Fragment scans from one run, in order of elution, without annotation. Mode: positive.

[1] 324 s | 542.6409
strong (>30%): 540.951 133.084 542.633 540.620 177.112 144.074 481.260
medium (5-30%): 277.093 110.068 265.165

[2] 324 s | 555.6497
strong (>30%): 133.085 177.109 144.078 213.131 146.095 139.052 350.688 168.106
medium (5-30%): 233.067 524.592

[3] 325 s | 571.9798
strong (>30%): 571.981
medium (5-30%): 570.308 569.972 133.085 144.075 166.088 177.110 178.113 188.102 233.070

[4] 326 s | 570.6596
strong (>30%): 166.088 177.112 133.086 218.099 233.066 178.113 257.122 174.072 349.180 530.649

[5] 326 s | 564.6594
strong (>30%): 133.085 177.111 144.077 102.067
medium (5-30%): 149.038 124.079 166.086 199.125 188.099 129.102

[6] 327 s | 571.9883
strong (>30%): 133.085 569.971 177.111 570.308 166.087 569.304 144.078 124.080 240.110 277.100

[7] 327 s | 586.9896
strong (>30%): 586.989 584.983 585.310 584.655
medium (5-30%): 144.076 558.013 177.113 210.113 221.120 166.088

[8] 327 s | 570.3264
strong (>30%): 133.085 177.112 144.075 124.078 146.095 525.284 129.098
medium (5-30%): 135.086 481.263 393.214

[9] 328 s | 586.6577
strong (>30%): 586.654 584.649 133.085
medium (5-30%): 584.993 144.076 177.112 558.009 481.271 102.068 569.304

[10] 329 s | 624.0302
strong (>30%): 622.028
medium (5-30%): 540.005
weak (<5%): 477.988 558.016 624.032 393.968 455.986 475.993

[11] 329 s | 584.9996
strong (>30%): 133.085 144.074 177.111 168.105 558.016
medium (5-30%): 221.147 110.073 210.116 124.083 166.088

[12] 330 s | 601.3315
strong (>30%): 601.328 599.328
medium (5-30%): 599.659 144.075 133.087 177.112 146.095 166.091 210.117 110.071

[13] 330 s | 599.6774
strong (>30%): 133.086 144.074 124.079 177.112 166.090 188.103 146.091
medium (5-30%): 525.285 375.191 134.089

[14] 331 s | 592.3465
strong (>30%): 133.087 177.107 166.091 102.067
medium (5-30%): 124.082 343.165 199.129 188.102 196.085 146.092

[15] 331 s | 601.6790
strong (>30%): 144.075 177.112 166.088 133.085 102.070 599.326 599.659 146.093 210.111 124.080

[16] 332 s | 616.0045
strong (>30%): 616.006 614.000 177.110
medium (5-30%): 133.084 614.334 144.074 166.089 188.104 221.114 265.164

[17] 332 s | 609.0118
strong (>30%): 133.086 177.111 144.078 166.086
medium (5-30%): 124.079 102.065 146.092 155.096 200.099 239.122

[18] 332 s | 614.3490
strong (>30%): 144.077 133.086 177.113 166.088 188.104
medium (5-30%): 221.140 102.067 138.038 393.209 124.080

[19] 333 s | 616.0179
strong (>30%): 133.086 177.111 144.076 166.086 134.087
medium (5-30%): 129.106 102.063 237.143 455.990 146.092

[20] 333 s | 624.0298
strong (>30%): 622.029
medium (5-30%): 540.005
weak (<5%): 477.988 558.018 393.970 624.030 455.985 475.991 415.973

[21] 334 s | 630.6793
strong (>30%): 630.678 629.006 628.673 133.086
medium (5-30%): 144.078 166.090 124.081 177.110 199.123 265.169

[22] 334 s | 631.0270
strong (>30%): 133.085 177.114
medium (5-30%): 144.077 629.354 629.007 629.342 221.140 628.669 124.083 178.121

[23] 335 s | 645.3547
strong (>30%): 645.353 643.359 177.111
medium (5-30%): 643.682 133.084 144.076 622.035 210.119 188.098 166.091

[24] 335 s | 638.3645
strong (>30%): 133.085 144.077 177.112 146.093 124.079 210.118 602.021 166.090
medium (5-30%): 221.137 622.034

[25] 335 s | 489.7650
strong (>30%): 133.086 111.040 488.262 144.076 166.083 438.236 161.067 262.126 131.061 482.257

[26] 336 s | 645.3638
strong (>30%): 645.355 133.086 177.111
medium (5-30%): 144.077 643.350 188.102 221.139 102.066 134.088 124.081

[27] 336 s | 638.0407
strong (>30%): 133.085 177.111 102.065
medium (5-30%): 166.089 124.083 602.024 131.060 144.077 616.017 232.132

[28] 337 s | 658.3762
strong (>30%): 260.102 129.102 133.085 215.141 144.078 177.111 210.117 602.036 104.051 126.055

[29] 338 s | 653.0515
strong (>30%): 133.085 102.069 177.113
medium (5-30%): 188.100 186.086 136.079 251.133 124.079 104.051 209.098

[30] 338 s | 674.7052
strong (>30%): 674.704
medium (5-30%): 672.703 110.072 673.035 166.091 177.111 188.102 144.075 602.020 133.087

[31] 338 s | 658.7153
strong (>30%): 129.102 133.086 166.089 177.115 144.074 186.125 136.074 187.144 260.104 602.008

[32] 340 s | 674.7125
strong (>30%): 674.708 133.085 166.088 177.111 146.094 144.075 188.102 102.067 673.031 672.706

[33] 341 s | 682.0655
strong (>30%): 622.028 133.086 155.098 177.110 146.092 124.082 623.020 134.088
medium (5-30%): 102.068 166.091

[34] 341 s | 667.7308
strong (>30%): 622.024 133.084 129.100 623.029 120.078
medium (5-30%): 144.080 110.064 155.099 124.080 159.088

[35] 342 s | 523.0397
strong (>30%): 133.087 177.111 124.082 174.073 102.067 196.083 221.138
medium (5-30%): 523.042 521.272 166.092

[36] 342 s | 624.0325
strong (>30%): 622.029
medium (5-30%): 540.005 477.989
weak (<5%): 558.017 475.992 393.970 455.987 624.030 415.971 413.977

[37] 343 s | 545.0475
strong (>30%): 177.112 133.086 240.112 525.285 545.046 166.089 144.077 124.083 543.546
medium (5-30%): 233.064

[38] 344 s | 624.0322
strong (>30%): 622.029
medium (5-30%): 540.005
weak (<5%): 477.988 558.015 455.988 475.995 393.971 624.035 415.972

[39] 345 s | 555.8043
strong (>30%): 177.112 555.805 144.075 133.084 554.297 188.101 393.215 174.076 233.063 166.090

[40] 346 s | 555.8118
strong (>30%): 133.086 177.113
medium (5-30%): 144.077 152.057 166.085 102.067 196.083 146.092 188.099 175.084

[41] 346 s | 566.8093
strong (>30%): 566.807 133.086 196.083 144.077 188.101 166.089 210.112 221.131 525.284 177.113

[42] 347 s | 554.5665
strong (>30%): 133.085 177.111
medium (5-30%): 102.066 152.058 166.086 174.068 137.067 131.070 523.281 113.060

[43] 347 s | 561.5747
strong (>30%): 133.085 177.114 144.075 102.067 124.077 188.101 166.092 131.060 122.065 254.143

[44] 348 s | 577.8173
strong (>30%): 133.085 577.814 177.112 144.075 166.092 188.099 221.138 124.080 284.138 241.109

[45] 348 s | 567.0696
strong (>30%): 133.085 177.111 124.081 146.094 567.062 166.087
medium (5-30%): 152.057 144.077 102.069 131.066

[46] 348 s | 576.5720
strong (>30%): 177.113 144.076 133.086 576.564 166.089 155.098 146.093 102.065 146.070 124.080

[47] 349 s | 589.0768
strong (>30%): 589.073 166.088 177.110 133.085 124.080 131.058 144.076 587.328 102.066 174.070

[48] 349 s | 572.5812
strong (>30%): 133.086 177.111 144.077 124.080 168.110 111.043 166.087
medium (5-30%): 221.140 102.069 188.097

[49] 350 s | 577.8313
strong (>30%): 133.085 177.111 102.066 144.077 124.079 146.094 131.064 331.173 207.050 437.234

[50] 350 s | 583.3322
strong (>30%): 133.086 177.111 146.092 144.077 175.093 124.081
medium (5-30%): 558.012 174.073 168.103 102.067

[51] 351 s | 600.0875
strong (>30%): 133.086 144.075 600.081 598.323 177.112 598.575 174.073 166.089 146.094 124.081

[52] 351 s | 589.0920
strong (>30%): 133.086 102.066 177.113 124.080 146.090
medium (5-30%): 188.100 221.136 166.091 437.230 137.061

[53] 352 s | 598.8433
strong (>30%): 133.087 177.112 124.079 146.094
medium (5-30%): 155.097 102.067 166.087 393.205 232.129 111.042

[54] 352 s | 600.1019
strong (>30%): 133.085 102.067 177.111 221.136 124.080
medium (5-30%): 166.089 232.134 210.110 146.095 144.076

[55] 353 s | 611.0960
strong (>30%): 133.085 177.112 102.066 144.076 124.080 155.098
medium (5-30%): 146.093 188.102 609.331 221.139

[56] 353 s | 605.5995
strong (>30%): 133.086 144.077 177.114 124.079 175.099 152.059 155.096
medium (5-30%): 188.102 168.105 122.060

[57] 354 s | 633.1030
strong (>30%): 633.098 133.086 177.110 144.075 221.139 102.068 166.090
medium (5-30%): 188.100 631.598 349.179

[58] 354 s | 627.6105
strong (>30%): 133.085 177.112 166.088 144.077 102.067 221.137
medium (5-30%): 124.080 624.030 188.104 613.327

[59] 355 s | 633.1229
strong (>30%): 133.086 177.112 102.066 124.080 144.075
medium (5-30%): 166.089 155.099 146.093 631.599 481.251

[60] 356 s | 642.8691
strong (>30%): 133.086 177.112 102.067 124.079 144.077 146.092
medium (5-30%): 155.096 602.024 221.138 210.117

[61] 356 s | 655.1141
strong (>30%): 655.112 177.112 133.086 144.074 166.089 221.138
medium (5-30%): 188.102 146.093 232.126 437.233

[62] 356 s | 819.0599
strong (>30%): 318.165
medium (5-30%): 199.107 120.078 300.153 337.193 436.230 171.112 365.198 319.168 221.112

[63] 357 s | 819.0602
strong (>30%): 318.165
medium (5-30%): 199.108 436.231 337.198 365.193 120.081 221.112 171.112 300.153 209.100

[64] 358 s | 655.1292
strong (>30%): 133.086 177.111 124.080 146.092 102.067
medium (5-30%): 155.097 144.077 166.089 221.138 117.090

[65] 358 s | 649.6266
strong (>30%): 133.086 177.112 144.076 166.088 124.079 188.100
medium (5-30%): 210.118 102.067 569.303 393.209

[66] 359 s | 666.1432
strong (>30%): 133.086 177.112 146.091 102.066
medium (5-30%): 144.076 124.080 221.137 155.101 166.088 168.105

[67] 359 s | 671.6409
strong (>30%): 133.086 144.076 177.112 124.079
medium (5-30%): 188.100 232.127 166.090 146.092 210.116 102.067

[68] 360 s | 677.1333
strong (>30%): 133.086 177.111 677.128
medium (5-30%): 124.080 102.067 155.098 146.093 166.091 144.077 221.138

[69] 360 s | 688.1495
strong (>30%): 133.085 177.112 102.068 124.080 144.076
medium (5-30%): 146.093 155.098 166.092 221.138 210.115

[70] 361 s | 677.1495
strong (>30%): 133.085 177.112 102.066 124.080 144.076 155.096
medium (5-30%): 146.093 166.089 221.138 188.099

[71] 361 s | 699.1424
strong (>30%): 133.086 699.140 177.111 144.076 124.081 102.067 146.093 166.089
medium (5-30%): 188.102 210.114

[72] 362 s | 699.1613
strong (>30%): 133.085 177.111 102.066 124.079 144.076 155.098
medium (5-30%): 146.092 166.090 175.093 188.103

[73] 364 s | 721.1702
strong (>30%): 133.086 177.112 102.068 146.094 144.076 124.080 166.090
medium (5-30%): 155.099 188.102 221.136

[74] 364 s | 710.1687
strong (>30%): 133.085 177.111 102.067 124.080 166.090 146.094
medium (5-30%): 708.392 144.077 221.139 188.102

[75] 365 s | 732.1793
strong (>30%): 133.086 177.112 102.067 124.081
medium (5-30%): 146.092 166.089 155.098 730.654 144.077 188.102

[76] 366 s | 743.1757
strong (>30%): 133.086 743.165 177.112 102.066
medium (5-30%): 166.090 146.092 144.077 124.079 221.137 188.103

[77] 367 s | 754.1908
strong (>30%): 133.085 177.112 124.079 102.066
medium (5-30%): 144.077 146.093 155.099 166.089 188.103 752.671

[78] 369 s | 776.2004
strong (>30%): 133.086 177.111 166.090 144.077 124.080 146.093 102.067
medium (5-30%): 155.099 188.103 232.128

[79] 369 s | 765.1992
strong (>30%): 133.085 177.112 124.080 102.067
medium (5-30%): 166.089 144.076 146.092 188.103 221.138 763.680

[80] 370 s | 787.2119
strong (>30%): 133.086 177.112 102.067 166.089 144.076
medium (5-30%): 146.092 155.099 124.080 188.103 785.685

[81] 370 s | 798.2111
strong (>30%): 133.085 798.200 177.112 124.080 144.076 146.093
medium (5-30%): 166.090 102.067 232.128 210.115

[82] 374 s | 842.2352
strong (>30%): 842.225 133.085 177.111 144.075 102.067 124.080 166.089 221.136 146.094
medium (5-30%): 188.104

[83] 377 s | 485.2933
strong (>30%): 133.086 240.108 152.056 189.044 177.110 174.072 175.082
medium (5-30%): 196.083 102.066 277.095

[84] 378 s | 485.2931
strong (>30%): 196.085 133.087 177.115 152.058 145.014 277.094 233.070 124.080 199.097 218.092

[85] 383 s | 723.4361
strong (>30%): 133.086 177.111 102.066 144.076 124.079 166.090 221.137 146.092
medium (5-30%): 188.101 232.131

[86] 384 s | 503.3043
strong (>30%): 102.066 133.086 174.072 177.112 196.083 152.058 233.068 146.092 218.100 131.059

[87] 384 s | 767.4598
strong (>30%): 133.086 177.112 144.078 166.091 124.079 146.093 168.107 210.115 221.139 102.065

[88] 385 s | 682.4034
strong (>30%): 133.085 177.112 144.076 166.090 124.080 102.066 146.093
medium (5-30%): 188.103 232.128 155.099

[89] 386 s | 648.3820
strong (>30%): 133.086 177.112 102.067 144.077 124.080
medium (5-30%): 221.138 146.094 166.089 155.100 168.105

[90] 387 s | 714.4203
strong (>30%): 133.085 177.112 166.089 102.066 144.076 188.102 146.094
medium (5-30%): 124.080 155.100 210.116

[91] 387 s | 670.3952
strong (>30%): 133.086 177.112 166.088 146.092 124.081 102.067 144.076 188.102
medium (5-30%): 221.137 131.062

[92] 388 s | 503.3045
strong (>30%): 133.086 152.057 146.093 177.113 137.061 144.077 102.067 124.079 174.073 207.051

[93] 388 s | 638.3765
strong (>30%): 133.086 177.111 144.075 102.066 124.081 166.089 146.093 232.126 221.139 155.099

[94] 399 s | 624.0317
strong (>30%): 622.029
medium (5-30%): 540.005 477.988
weak (<5%): 558.015 393.969 475.993 455.985 624.033 413.976

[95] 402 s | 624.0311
strong (>30%): 622.029
medium (5-30%): 540.005 477.989 558.016
weak (<5%): 393.969 455.988 475.993 624.033 415.974 331.954

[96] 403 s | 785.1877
strong (>30%): 120.081 129.103 716.442 215.138 240.132 630.419 259.105
medium (5-30%): 187.145 216.097 356.142

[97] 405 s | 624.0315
strong (>30%): 622.028
medium (5-30%): 540.005 477.988
weak (<5%): 558.013 624.033 475.991 393.969 413.976 455.986

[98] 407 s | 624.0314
strong (>30%): 622.029
medium (5-30%): 540.005
weak (<5%): 477.988 558.014 475.993 455.987 393.969 624.031

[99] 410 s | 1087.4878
strong (>30%): 120.081 129.101 716.448 823.502 216.100 259.105 1047.587 824.504 1048.603 823.997

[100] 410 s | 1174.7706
strong (>30%): 129.102 1047.601 889.032 716.435 823.509 1106.981 1048.581 362.090 824.015 630.416

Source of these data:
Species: Homo sapiens
MS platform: maXis
Method: aqueous extract, maXis
Material: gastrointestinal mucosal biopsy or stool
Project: Human dataset
